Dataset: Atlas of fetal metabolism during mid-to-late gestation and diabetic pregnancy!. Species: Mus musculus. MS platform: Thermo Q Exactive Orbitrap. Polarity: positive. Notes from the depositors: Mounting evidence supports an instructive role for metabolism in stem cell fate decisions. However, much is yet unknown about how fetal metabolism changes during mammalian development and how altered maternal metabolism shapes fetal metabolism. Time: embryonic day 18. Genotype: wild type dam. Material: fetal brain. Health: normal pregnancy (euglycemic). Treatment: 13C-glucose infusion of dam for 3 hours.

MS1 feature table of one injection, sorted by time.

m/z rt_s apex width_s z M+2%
349.1160 459 9.0e4 83 - -
104.0416 462 1.3e5 12 - -
519.1768 462 1.1e5 12 - -
309.1279 462 7.9e4 21 - -
294.0934 465 1.8e5 24 - -
104.0859 465 9.0e4 24 - -
431.1167 465 7.6e4 12 - -
98.9831 468 1.7e5 12 - -
513.1367 468 1.2e5 30 - -
148.1073 468 1.1e5 24 - -
103.1230 468 6.7e4 24 - -
238.0440 471 9.5e4 12 - -
207.1333 471 9.3e4 12 - -
319.1249 471 8.8e4 12 - -
151.0666 471 8.5e4 21 - -
175.0708 471 8.0e4 30 - -
128.0702 471 7.0e4 33 - -
297.1464 471 6.5e4 27 - -
148.0843 471 5.6e4 18 - -
149.0430 471 4.0e4 27 - -
156.0413 474 1.8e5 18 - -
148.0660 474 1.8e5 21 - -
104.0557 474 1.5e5 30 - -
421.1090 474 1.4e5 21 - -
104.0643 474 1.3e5 24 - -
119.1176 474 9.2e4 21 - -
71.0723 474 8.4e4 18 - -
339.1411 474 7.8e4 24 - -
150.0468 474 7.5e4 24 - -
471.1380 474 7.4e4 12 - -
146.1647 474 6.8e4 27 - -
108.0839 477 1.6e5 12 - -
86.0959 477 1.2e5 18 - -
80.9731 477 1.0e5 18 - -
104.0805 477 1.0e5 15 - -
103.0583 477 9.9e4 21 - -
91.7836 477 7.2e4 15 - -
98.9813 477 7.0e4 18 - -
104.1064 477 4.9e4 18 - -
71.0713 477 4.2e4 18 - -
353.1069 480 1.1e5 21 - -
148.0348 480 5.1e4 24 - -
70.0650 480 4.2e4 19 - -
148.0646 483 9.9e4 30 - -
345.1042 483 8.5e4 15 - -
144.0650 483 7.6e4 31 - -
318.1758 483 5.8e4 16 - -
119.0894 483 5.8e4 752 - -
359.1463 483 5.8e4 18 - -
150.0750 483 5.6e4 16 - -
88.0395 486 1.7e5 12 - -
222.0282 486 1.4e5 27 - -
582.2082 486 1.3e5 16 - -
274.0671 486 1.2e5 16 - -
164.0911 486 9.8e4 18 - -
191.1635 486 7.2e4 142 - -
342.2007 486 5.4e4 22 - -
138.0571 486 5.2e4 18 - -
336.1387 489 1.5e5 19 - -
428.1770 489 1.1e5 18 - -
113.0709 489 1.1e5 15 - -
359.1196 489 1.0e5 18 - -
351.1972 489 8.8e4 12 - -
384.1130 489 8.0e4 15 - -
102.1278 489 7.4e4 15 - -
134.0269 489 5.8e4 15 - -
485.1275 489 5.6e4 15 - -
264.0465 489 5.4e4 52 - -
298.0954 489 5.0e4 25 - -
331.0683 489 4.9e4 12 - -
134.0629 489 4.3e4 19 - -
198.0839 492 1.7e5 18 - -
246.0785 492 1.4e5 34 - -
175.9926 492 1.3e5 15 - -
387.1893 492 1.0e5 19 - -
177.0997 492 1.0e5 18 - -
177.0520 492 8.6e4 15 - -
176.0762 492 8.6e4 15 - -
176.0944 492 7.6e4 18 - -
179.1126 492 6.8e4 15 - -
271.1027 492 6.0e4 19 - -
154.0438 492 4.6e4 559 - -
238.0914 492 4.5e4 15 - -
328.1233 492 4.3e4 12 - -
378.0679 495 1.7e5 19 - -
329.1476 495 1.4e5 19 - -
330.0714 495 1.3e5 22 - -
302.0622 495 1.1e5 18 - -
511.0944 495 1.1e5 15 - -
270.0994 495 8.0e4 18 - -
214.0100 495 6.6e4 15 - -
176.1278 495 6.3e4 19 - -
275.0516 495 5.8e4 15 - -
187.0182 495 5.2e4 28 - -
119.0580 495 5.2e4 15 - -
250.0921 495 4.7e4 19 - -
118.0750 495 3.9e4 12 - -
283.2812 495 3.7e4 142 - -
125.0707 495 3.7e4 249 - -
248.0520 495 3.6e4 16 - -
